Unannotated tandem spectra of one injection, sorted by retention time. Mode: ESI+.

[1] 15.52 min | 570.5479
135.177 8
225.180 46
254.270 21
271.317 8
272.276 100
311.318 6
328.348 14
496.529 13
552.532 6
553.522 32

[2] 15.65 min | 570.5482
135.115 10
149.172 6
225.210 49
271.337 7
272.341 100
311.362 5
328.383 14
514.343 10
552.586 8
553.506 31

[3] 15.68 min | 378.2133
97.042 43
99.135 48
113.037 27
115.121 36
141.118 24
157.140 55
343.229 25
359.339 30
360.270 96
361.165 100

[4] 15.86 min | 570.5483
123.078 5
135.140 7
225.191 47
254.254 18
271.326 7
272.280 100
328.344 14
496.492 15
514.306 25
553.404 11

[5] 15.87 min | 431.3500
165.128 100
166.112 60
167.091 74
205.163 21
206.151 17
207.131 21
402.414 26
403.423 28
412.458 33
413.432 55

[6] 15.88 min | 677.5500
184.074 100
185.078 26
186.078 11

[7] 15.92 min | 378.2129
97.063 40
99.059 46
111.102 23
115.118 40
141.148 24
157.115 38
318.271 22
343.284 26
360.321 92
361.189 100

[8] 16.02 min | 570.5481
123.109 4
135.111 8
137.114 5
149.195 6
225.196 47
254.315 22
272.309 100
328.379 16
496.569 16
553.304 5

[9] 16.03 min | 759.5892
184.127 43
281.120 81
503.240 75
504.152 64
629.397 94
699.631 76
700.763 67
701.547 58
741.731 100
742.631 51

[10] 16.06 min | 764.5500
195.004 100
570.549 27
592.531 12
764.544 13

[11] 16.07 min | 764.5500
176.972 3
194.953 95
448.310 2
522.448 4
569.611 3
570.626 73
591.604 5
592.602 100
610.595 10
746.593 4

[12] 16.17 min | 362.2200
99.038 23
101.116 8
113.101 16
132.156 8
157.092 16
302.138 12
327.322 13
344.314 35
345.171 100
353.307 10

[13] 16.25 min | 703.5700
184.034 100
185.054 22
186.069 4
684.613 10
685.603 6

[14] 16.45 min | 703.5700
184.035 100
185.053 28
186.116 8
645.488 3
671.444 4
684.618 7
685.571 15
686.498 3
703.573 5

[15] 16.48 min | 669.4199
267.170 15
283.279 33
311.332 51
312.317 16
531.392 17
539.358 26
589.899 15
609.229 25
611.382 100
651.629 31

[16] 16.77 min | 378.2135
97.097 32
99.055 62
101.132 24
123.152 25
157.126 54
318.209 23
343.167 22
359.369 33
360.307 100
361.261 85

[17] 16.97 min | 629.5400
203.178 4
204.179 2
269.268 6
270.233 6
341.356 84
342.317 100
343.277 16
344.251 2
396.316 2

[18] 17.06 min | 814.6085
109.101 4
146.982 33
184.074 88
344.836 4
609.489 17
631.471 100
655.832 4
755.464 15
781.929 4
814.606 5

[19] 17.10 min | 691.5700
125.000 3
184.074 100
185.077 26
186.078 11

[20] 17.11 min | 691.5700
184.076 100
185.068 28
186.073 9
566.642 2
592.649 5
593.633 6
672.702 8
673.672 11
691.565 5

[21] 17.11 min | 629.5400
203.195 4
204.198 2
269.268 6
270.240 7
341.351 79
342.335 100
343.309 21
344.284 3
396.329 2

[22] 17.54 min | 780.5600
184.099 100
595.568 2
596.576 11
597.568 4
719.768 10
720.636 85
721.604 27

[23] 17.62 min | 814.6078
184.074 100
443.258 9
502.330 54
503.335 16
504.346 10
524.320 9
526.329 5
658.352 4
673.512 5
814.604 14

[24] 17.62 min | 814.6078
502.459 16
544.454 5
629.634 5
672.761 5
673.727 30
674.692 7
754.567 7
755.588 9
756.653 100
796.478 4

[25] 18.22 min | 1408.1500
686.713 3
703.783 90
704.667 100
705.589 21
717.705 4
718.701 4
886.222 6
886.973 61
887.792 67
888.704 19

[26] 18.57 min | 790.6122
184.057 68
526.413 8
649.655 15
661.676 13
662.679 13
730.582 37
731.621 23
732.633 100
760.335 8
773.656 6

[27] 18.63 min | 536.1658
147.066 14
149.045 60
221.085 14
281.052 100
299.063 84
326.967 16
341.019 15
344.978 27
359.030 12
415.038 39

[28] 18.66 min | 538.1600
149.045 91
151.042 23
281.052 84
282.052 45
283.049 100
299.063 80
300.063 36
301.060 88
346.975 28
417.036 96

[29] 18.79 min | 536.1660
147.066 13
149.045 54
221.085 15
223.064 12
281.052 100
299.063 85
341.019 15
344.977 19
359.030 13
415.038 54

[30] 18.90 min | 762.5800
125.000 4
184.074 100
185.078 44
186.078 45
187.082 10

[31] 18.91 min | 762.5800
184.049 100
185.046 49
186.053 45
187.037 10

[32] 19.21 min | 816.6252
184.050 100
502.393 11
503.393 7
504.412 20
505.494 8
550.496 16
674.926 38
675.677 32
757.661 12
758.781 18

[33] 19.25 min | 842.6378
125.000 3
146.982 33
184.074 55
408.693 3
417.835 3
469.357 3
513.238 4
637.522 19
659.503 100
783.499 16

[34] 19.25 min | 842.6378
659.532 13
783.562 100
784.642 37

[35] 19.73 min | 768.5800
184.092 100
185.061 20
186.056 5
526.376 3
527.423 8
528.396 3
587.696 3
709.615 4

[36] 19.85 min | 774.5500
125.000 3
184.074 100
185.078 19
186.078 5
385.275 11
390.278 3

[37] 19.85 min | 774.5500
184.060 100
185.055 19
186.063 3
385.285 14
390.257 55
649.653 8
650.549 7
756.678 12

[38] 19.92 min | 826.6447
146.981 9
178.985 7
184.074 100
317.791 6
445.838 7
559.495 8
599.202 7
643.533 13
666.638 6
746.883 6

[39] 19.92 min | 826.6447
464.440 9
545.409 8
643.604 7
766.540 15
767.641 100
768.626 60
791.513 9
794.758 12
808.003 12
808.818 8

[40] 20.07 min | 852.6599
669.773 11
734.756 22
735.717 74
792.842 36
793.770 100
794.678 68
806.586 11
816.600 11
817.728 15
832.797 14

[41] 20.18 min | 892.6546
490.367 4
760.677 4
761.735 25
832.787 2
833.781 9
834.672 100
874.638 2

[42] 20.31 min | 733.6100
184.074 100
185.077 25
186.078 10

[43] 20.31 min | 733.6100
184.053 100
185.054 26
186.152 12
715.776 17

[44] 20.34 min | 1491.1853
731.705 57
745.671 4
760.716 78
774.698 9
943.122 9
943.792 100

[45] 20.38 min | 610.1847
149.046 23
221.085 40
239.096 14
267.000 16
281.052 26
285.011 40
299.063 22
355.071 100
400.987 21
415.038 10

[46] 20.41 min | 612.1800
221.082 5
281.043 5
355.092 73
356.074 62
357.044 100
371.066 4
372.077 4
373.072 6
579.124 8
595.123 5

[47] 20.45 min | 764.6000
125.000 4
184.074 100
185.078 42
186.078 41
187.082 8

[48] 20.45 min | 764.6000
184.033 100
185.051 51
186.045 47
187.034 12
478.440 3
636.983 4
721.551 3
735.611 2

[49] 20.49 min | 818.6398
184.124 22
504.413 5
552.354 2
677.063 2
677.849 3
758.735 3
759.647 15
760.679 100
801.652 3

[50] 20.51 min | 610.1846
149.045 15
221.085 29
239.096 11
267.000 9
281.052 19
285.010 24
299.062 16
355.071 100
400.986 14
415.038 11

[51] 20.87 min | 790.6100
125.000 3
184.074 100
185.077 38
186.078 36
187.082 7

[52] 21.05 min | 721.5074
98.904 5
146.983 5
184.074 100
185.077 21
186.075 5
259.873 5
262.307 5
280.300 11
381.185 5
520.813 5

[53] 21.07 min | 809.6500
184.104 41
625.651 13
626.622 8
749.645 100
750.608 53
791.748 9

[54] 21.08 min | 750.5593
125.000 2
146.982 14
184.074 100
185.078 24
186.078 8
387.289 6
604.540 4
625.521 3
626.522 7

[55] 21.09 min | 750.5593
184.062 96
185.068 15
364.295 19
390.290 17
392.379 11
625.595 100
626.594 77
663.533 16
707.604 7
732.582 9

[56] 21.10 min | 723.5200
184.090 28
577.722 10
598.602 23
599.634 88
625.661 28
663.567 66
664.514 100
705.546 38
706.538 22
714.662 11

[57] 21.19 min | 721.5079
125.000 3
184.074 100
185.078 29
186.078 14
187.083 2

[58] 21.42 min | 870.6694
93.018 6
184.074 100
310.792 6
450.373 7
490.367 6
537.870 5

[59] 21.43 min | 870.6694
490.540 6
528.459 2
810.746 2
811.673 18
812.753 100
852.647 3

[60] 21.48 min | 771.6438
184.079 100
185.066 2
504.413 2
710.726 3
711.652 18
712.640 4
753.758 13

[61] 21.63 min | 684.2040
149.046 34
221.085 49
225.044 32
281.052 18
285.011 21
341.019 100
355.072 73
359.030 89
400.986 17
429.090 44

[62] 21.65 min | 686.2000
149.045 65
221.085 73
341.019 100
342.019 59
343.017 93
355.071 70
357.069 70
359.030 90
360.030 56
361.027 88

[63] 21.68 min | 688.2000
149.045 48
221.085 48
342.019 41
343.017 100
344.017 39
357.069 77
360.030 38
361.027 88
362.027 41
431.088 39

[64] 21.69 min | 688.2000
343.030 13
355.072 7
357.096 19
358.130 9
359.064 10
429.127 15
430.161 28
431.109 100
432.108 59
433.095 82

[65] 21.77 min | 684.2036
149.045 31
221.085 46
225.044 30
239.096 17
281.052 19
285.010 21
341.019 100
355.071 76
359.029 86
429.090 45

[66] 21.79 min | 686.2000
149.045 60
221.085 76
225.044 50
341.019 96
343.017 100
355.071 70
357.069 76
359.029 85
361.027 99
431.089 59

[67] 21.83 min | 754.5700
361.318 15
362.340 22
363.345 13
392.377 68
393.347 100
394.315 50
613.748 3
735.691 15
736.688 37

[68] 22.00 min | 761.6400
184.062 100
185.054 25
186.057 9
742.677 5
743.711 17

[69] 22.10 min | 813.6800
184.078 100
185.069 17
186.063 2
752.765 2
753.652 13
754.670 3
794.786 22
795.808 7

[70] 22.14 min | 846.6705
146.982 10
184.074 100
187.880 4
398.991 4
613.147 4
641.588 6
663.571 11
671.588 5
674.988 5
787.565 15

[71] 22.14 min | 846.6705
184.086 7
530.454 8
531.447 5
532.363 6
786.835 8
787.668 95
788.688 100
816.426 23
828.763 6
837.375 11

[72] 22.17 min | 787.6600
184.075 100
185.046 21
186.022 7
768.815 6
769.744 19

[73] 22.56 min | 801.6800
184.089 100
185.039 17
186.104 2
782.763 19
783.755 8

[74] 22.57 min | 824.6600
184.049 100
510.479 2
641.637 5
763.826 8
764.754 53
765.683 44
795.437 5

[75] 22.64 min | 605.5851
299.285 64
300.289 3
345.366 3
346.329 50
569.811 6
570.616 71
586.632 3
587.649 7
588.614 100

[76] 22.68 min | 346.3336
81.057 10
83.098 8
95.112 10
111.080 8
121.107 19
135.118 20
254.294 54
271.328 15
272.300 100
328.294 9

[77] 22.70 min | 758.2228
149.045 64
221.085 49
225.044 31
281.052 100
299.063 79
341.019 67
355.071 48
359.030 61
415.038 62
429.090 19

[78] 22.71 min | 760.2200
149.045 93
221.085 59
225.044 43
281.052 100
283.049 41
299.063 81
341.019 49
343.017 44
359.030 50
417.036 52

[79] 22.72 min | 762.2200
149.045 100
184.074 63
281.052 67
283.049 78
299.063 52
301.060 64
343.017 60
361.028 54
417.036 51
638.587 52

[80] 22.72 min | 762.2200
281.066 66
282.059 50
283.064 86
431.122 61
432.130 37
504.192 34
505.148 100
506.170 75
507.110 99
638.677 59

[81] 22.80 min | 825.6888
184.052 100
764.683 7
765.694 42
766.652 39
795.899 9
796.771 4
807.840 22
825.677 12

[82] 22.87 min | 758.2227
149.045 72
184.074 82
221.085 50
225.044 33
281.052 100
299.063 81
341.019 63
355.071 45
359.030 63
415.038 58

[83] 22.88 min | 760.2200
149.045 19
184.074 100
221.085 10
281.052 19
283.049 9
299.063 17
301.059 9
341.019 11
359.029 11
417.037 10

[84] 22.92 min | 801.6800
184.043 100
185.066 14
186.148 2
782.758 15
783.857 6

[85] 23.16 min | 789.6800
184.128 100
185.040 17
186.069 3
770.792 16
771.793 8

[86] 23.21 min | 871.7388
573.078 5
688.670 27
689.699 4
811.866 7
812.685 45
813.733 23
835.705 4
853.780 7
854.721 5
871.728 100

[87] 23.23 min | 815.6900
184.064 100
185.039 27
186.024 9
797.716 25

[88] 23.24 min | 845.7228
104.107 10
184.074 100
185.077 9
186.079 5
264.270 9
521.336 10
521.834 6
522.330 7
612.610 13
613.619 9

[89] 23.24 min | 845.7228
184.076 12
530.196 21
531.122 20
630.778 32
631.797 18
816.045 25
816.799 15
827.748 19
836.526 100
837.372 44

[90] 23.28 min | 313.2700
81.066 24
83.088 21
95.085 31
109.104 28
123.106 24
125.127 10
137.110 14
221.232 9
239.206 74
257.238 100

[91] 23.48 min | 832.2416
149.046 29
221.085 44
225.044 17
281.052 42
285.011 21
299.063 35
341.019 24
355.072 100
359.030 20
415.038 23

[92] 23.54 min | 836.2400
146.982 10
149.046 9
221.085 9
283.050 7
355.071 10
356.072 10
357.069 19
652.603 100
653.609 15
776.596 36

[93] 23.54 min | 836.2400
283.047 5
355.102 13
356.102 15
357.083 28
358.061 11
359.090 9
431.132 4
652.661 5
776.672 100
777.645 48

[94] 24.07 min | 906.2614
149.045 46
221.085 68
225.044 39
281.052 45
285.011 27
299.063 40
341.019 74
355.071 100
359.030 66
429.090 31

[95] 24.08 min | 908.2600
149.045 74
221.085 96
225.044 57
281.052 59
299.063 46
341.019 77
355.071 100
356.072 48
357.069 58
359.030 70

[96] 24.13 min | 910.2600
149.045 97
221.085 100
225.044 57
341.018 51
343.017 80
355.071 63
356.072 61
357.069 97
359.031 55
361.028 64

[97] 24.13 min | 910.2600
355.124 32
356.102 29
357.104 50
358.129 20
429.114 38
430.172 51
431.125 100
432.131 42
433.135 39
893.149 19

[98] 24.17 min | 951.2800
283.255 41
605.865 42
677.614 41
837.944 68
838.906 45
891.743 57
892.664 39
932.832 43
933.845 100
934.958 44

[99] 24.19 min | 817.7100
184.024 100
185.049 28
186.068 9
799.790 28

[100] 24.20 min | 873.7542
635.508 23
690.595 15
814.710 12
815.727 17
837.841 28
838.752 18
844.051 13
855.704 32
856.580 16
873.742 100

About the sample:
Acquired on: LTQ Velos ETD
Sample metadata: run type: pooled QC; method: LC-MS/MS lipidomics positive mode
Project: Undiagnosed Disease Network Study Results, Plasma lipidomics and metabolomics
